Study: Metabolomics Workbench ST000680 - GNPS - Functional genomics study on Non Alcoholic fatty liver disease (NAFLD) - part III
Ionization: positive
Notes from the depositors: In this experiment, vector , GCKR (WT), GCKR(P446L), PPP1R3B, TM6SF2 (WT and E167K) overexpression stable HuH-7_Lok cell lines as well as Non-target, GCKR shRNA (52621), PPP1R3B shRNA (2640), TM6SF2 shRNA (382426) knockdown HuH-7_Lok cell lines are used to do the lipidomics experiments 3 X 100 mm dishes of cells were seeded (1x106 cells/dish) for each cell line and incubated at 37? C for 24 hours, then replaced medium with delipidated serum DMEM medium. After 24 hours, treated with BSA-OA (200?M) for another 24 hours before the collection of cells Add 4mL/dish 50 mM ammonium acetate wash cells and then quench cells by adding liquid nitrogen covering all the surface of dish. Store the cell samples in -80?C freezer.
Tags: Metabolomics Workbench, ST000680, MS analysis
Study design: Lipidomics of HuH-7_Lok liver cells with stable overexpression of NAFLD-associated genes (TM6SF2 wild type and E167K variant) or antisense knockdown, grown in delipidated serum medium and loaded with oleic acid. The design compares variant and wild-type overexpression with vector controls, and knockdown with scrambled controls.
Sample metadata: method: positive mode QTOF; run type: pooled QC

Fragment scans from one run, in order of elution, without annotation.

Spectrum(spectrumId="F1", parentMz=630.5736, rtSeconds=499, x=[264.267, 266.283, 339.298, 355.278, 356.289, 357.284, 412.355, 495.445, 496.441, 524.470, 525.471, 612.609, 630.581], relInt=[3, 3, 3, 3, 2, 4, 4, 2, 4, 3, 2, 20, 100])

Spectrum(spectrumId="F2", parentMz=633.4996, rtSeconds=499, x=[264.264, 265.272, 283.285, 355.286, 523.469, 577.457, 615.578, 615.618, 633.495], relInt=[4, 3, 5, 3, 3, 4, 4, 13, 100])

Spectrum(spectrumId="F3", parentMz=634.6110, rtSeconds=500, x=[250.255, 262.252, 280.263, 586.598, 598.589, 616.598, 634.612], relInt=[4, 32, 4, 3, 8, 100, 31])

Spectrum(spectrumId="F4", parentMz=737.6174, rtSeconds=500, x=[59.063, 74.101, 369.346, 369.357, 370.349, 579.527, 579.557, 702.571, 737.617], relInt=[5, 2, 1, 7, 9, 10, 4, 1, 100])

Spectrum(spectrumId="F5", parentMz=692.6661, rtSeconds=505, x=[301.141, 302.143, 369.361, 413.264, 414.266, 414.301, 577.504, 630.601, 657.617, 675.550], relInt=[38, 27, 6, 62, 100, 3, 4, 3, 4, 2])

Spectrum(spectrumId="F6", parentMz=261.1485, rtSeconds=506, x=[98.976, 159.001, 159.998], relInt=[100, 76, 10])

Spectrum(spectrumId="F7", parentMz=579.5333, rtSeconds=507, x=[301.140, 579.533], relInt=[100, 97])

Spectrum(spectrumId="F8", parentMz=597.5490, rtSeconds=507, x=[313.270, 341.297, 565.555, 579.529, 580.571, 597.545], relInt=[12, 6, 6, 100, 8, 24])

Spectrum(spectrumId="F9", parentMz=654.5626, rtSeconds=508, x=[264.263, 265.258, 282.280, 300.289, 354.372, 355.287, 381.293, 381.307, 383.321, 409.331, 437.355, 521.445, 549.481, 577.516, 581.246, 618.596, 618.622, 619.575, 636.629, 637.283, 637.306, 637.325, 637.560, 652.564, 654.565], relInt=[5, 5, 8, 6, 4, 18, 10, 4, 7, 5, 11, 8, 14, 9, 6, 3, 9, 14, 100, 7, 3, 4, 3, 3, 49])

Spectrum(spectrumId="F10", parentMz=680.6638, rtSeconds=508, x=[59.063, 381.298, 383.314, 439.198, 495.262, 551.324, 607.387, 663.450, 680.664], relInt=[4, 3, 3, 5, 17, 19, 28, 100, 38])

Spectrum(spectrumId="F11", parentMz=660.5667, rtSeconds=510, x=[644.620, 660.564], relInt=[1, 100])

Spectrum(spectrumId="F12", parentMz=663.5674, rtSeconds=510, x=[295.226, 327.084, 369.353, 383.138, 439.200, 495.263, 551.325, 607.387, 663.567], relInt=[6, 4, 34, 9, 25, 80, 81, 100, 41])

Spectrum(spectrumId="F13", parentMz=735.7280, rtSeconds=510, x=[59.062, 88.113, 264.261, 264.271, 282.281, 339.296, 370.341, 447.317, 630.586, 630.622, 675.484, 733.206, 735.732], relInt=[1, 10, 1, 1, 2, 2, 2, 2, 2, 7, 2, 2, 100])

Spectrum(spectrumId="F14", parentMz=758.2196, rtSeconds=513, x=[147.064, 207.030, 221.083, 266.999, 281.051, 295.102, 326.967, 341.016, 355.069, 415.035, 429.087, 475.006, 503.106, 741.186, 758.219], relInt=[2, 2, 3, 1, 17, 1, 1, 8, 5, 6, 10, 1, 14, 1, 100])

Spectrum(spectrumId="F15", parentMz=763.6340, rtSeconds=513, x=[59.063, 101.107, 184.071, 217.198, 282.058, 283.046, 284.050, 285.054, 342.012, 343.010, 370.357, 432.081, 508.119, 703.565, 746.517, 763.627], relInt=[4, 2, 2, 1, 1, 2, 2, 1, 1, 2, 2, 1, 1, 9, 2, 100])

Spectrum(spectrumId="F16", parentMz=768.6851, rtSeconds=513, x=[88.113, 184.071, 184.081, 282.282, 297.148, 308.294, 310.313, 337.277, 369.362, 389.297, 389.312, 395.382, 514.365, 523.436, 579.557, 604.460, 626.466, 627.537, 627.566, 666.491, 680.504, 686.449, 733.671, 750.510, 750.547, 768.686], relInt=[11, 2, 1, 8, 1, 1, 1, 1, 2, 4, 4, 1, 2, 1, 1, 1, 1, 2, 1, 1, 3, 3, 1, 1, 2, 100])

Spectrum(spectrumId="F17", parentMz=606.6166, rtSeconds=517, x=[223.044, 266.284, 267.226, 279.110, 284.295, 340.355, 588.562, 588.612, 589.425, 589.553, 606.618], relInt=[1, 19, 1, 1, 5, 9, 1, 18, 2, 1, 100])

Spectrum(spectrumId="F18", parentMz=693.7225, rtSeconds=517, x=[59.059, 88.112, 301.130, 301.150, 301.174, 302.136, 302.156, 303.148, 337.263, 338.270, 369.354, 396.344, 413.257, 413.277, 414.269, 415.270, 579.548, 630.610, 648.630, 658.572, 658.591, 675.662, 675.682, 676.478, 676.573, 676.599, 693.722], relInt=[4, 18, 3, 13, 2, 19, 13, 26, 9, 21, 2, 2, 21, 15, 71, 76, 6, 28, 9, 40, 100, 10, 3, 6, 8, 21, 16])

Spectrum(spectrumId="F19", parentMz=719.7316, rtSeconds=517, x=[88.114, 207.099, 282.280, 301.141, 311.195, 333.197, 369.344, 369.359, 370.356, 441.299, 575.441, 589.456, 589.474, 593.444, 614.604, 632.622, 661.542, 702.537, 719.738], relInt=[14, 5, 20, 15, 6, 6, 6, 16, 8, 11, 48, 16, 8, 25, 8, 8, 13, 4, 100])

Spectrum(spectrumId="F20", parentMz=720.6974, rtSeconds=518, x=[59.062, 88.111, 313.148, 369.354, 553.433, 576.439, 576.477, 579.542, 589.462, 590.446, 685.670, 703.487, 703.635, 720.696], relInt=[6, 11, 5, 10, 8, 7, 4, 43, 2, 11, 6, 6, 8, 100])

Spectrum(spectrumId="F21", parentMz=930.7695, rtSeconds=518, x=[184.071, 339.286, 489.365, 491.376, 493.396, 531.404, 533.406, 533.439, 575.499, 577.531, 579.537, 601.494, 601.522, 603.511, 603.534, 613.468, 613.492, 615.495, 639.485, 771.581, 771.628, 773.632, 795.695, 870.561, 877.712, 895.729, 913.740, 930.765], relInt=[2, 2, 1, 2, 2, 3, 1, 1, 3, 3, 1, 2, 7, 2, 2, 4, 5, 9, 1, 2, 2, 1, 1, 1, 6, 20, 2, 100])

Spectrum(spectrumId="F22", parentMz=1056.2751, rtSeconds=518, x=[223.063, 266.996, 281.048, 297.083, 341.016, 355.067, 371.100, 429.087, 445.119, 503.104, 519.137, 1056.273], relInt=[1, 1, 3, 1, 4, 14, 15, 6, 10, 2, 2, 100])

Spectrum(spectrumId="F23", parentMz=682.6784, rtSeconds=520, x=[385.148, 496.265, 497.276, 552.322, 553.329, 553.358, 608.396, 609.395, 619.628, 637.613, 647.584, 647.628, 665.459, 665.612], relInt=[3, 5, 11, 5, 13, 2, 5, 22, 4, 3, 2, 3, 100, 3])

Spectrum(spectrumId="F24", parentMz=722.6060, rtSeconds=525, x=[59.063, 147.115, 229.201, 243.208, 273.256, 301.213, 319.229, 337.239, 369.352, 370.351, 495.261, 551.447, 579.363, 607.381, 607.562, 663.435, 669.566, 687.557, 687.586, 705.476, 705.503, 705.557, 722.607], relInt=[6, 3, 3, 2, 2, 4, 4, 5, 100, 2, 3, 2, 3, 3, 4, 4, 3, 8, 4, 6, 10, 4, 41])

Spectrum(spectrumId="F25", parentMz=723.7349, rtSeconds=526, x=[59.064, 88.114, 147.117, 161.132, 233.229, 302.218, 337.251, 355.189, 369.350, 370.352, 495.247, 495.269, 551.330, 580.373, 607.384, 618.614, 636.611, 663.445, 664.450, 664.655, 688.560, 688.592, 706.497, 706.524, 706.566, 706.599, 721.190, 723.725], relInt=[10, 11, 4, 3, 5, 4, 4, 4, 80, 100, 6, 6, 18, 5, 17, 7, 9, 77, 6, 3, 16, 7, 15, 3, 7, 5, 4, 43])

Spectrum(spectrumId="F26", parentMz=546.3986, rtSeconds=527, x=[133.092, 177.107, 511.355, 529.355, 529.369, 546.395], relInt=[4, 8, 7, 2, 16, 100])

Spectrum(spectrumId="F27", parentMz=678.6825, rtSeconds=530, x=[59.067, 88.117, 89.059, 133.086, 135.116, 177.112, 243.213, 247.211, 291.234, 292.301, 335.255, 369.343, 369.367, 535.318, 580.520, 580.537, 643.565, 643.588, 643.652, 660.651, 661.433, 661.464, 661.604, 661.630, 678.692], relInt=[17, 5, 7, 6, 7, 5, 4, 8, 27, 6, 7, 36, 14, 8, 34, 51, 49, 32, 22, 44, 32, 57, 9, 19, 100])

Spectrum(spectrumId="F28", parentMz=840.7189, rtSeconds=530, x=[184.071, 264.274, 450.374, 597.484, 598.483, 640.490, 660.635, 660.669, 699.652, 763.496, 775.530, 775.562, 822.711, 822.733, 822.756], relInt=[16, 62, 25, 29, 49, 30, 82, 100, 32, 28, 45, 45, 52, 34, 46])

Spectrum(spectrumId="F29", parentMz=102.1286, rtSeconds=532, x=[57.074, 58.069, 60.048, 60.084, 74.099, 102.129], relInt=[2, 5, 58, 28, 3, 100])

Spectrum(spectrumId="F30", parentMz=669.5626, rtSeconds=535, x=[135.116, 147.117, 149.134, 161.130, 163.143, 175.145, 189.162, 241.195, 243.218, 287.270, 301.215, 339.289, 340.281, 340.306, 367.315, 369.348, 370.341, 370.358, 396.357, 633.584, 634.579, 634.622, 652.579, 652.610, 669.556], relInt=[2, 3, 2, 2, 1, 3, 2, 1, 3, 2, 6, 7, 3, 2, 2, 62, 4, 2, 3, 3, 48, 4, 2, 3, 100])
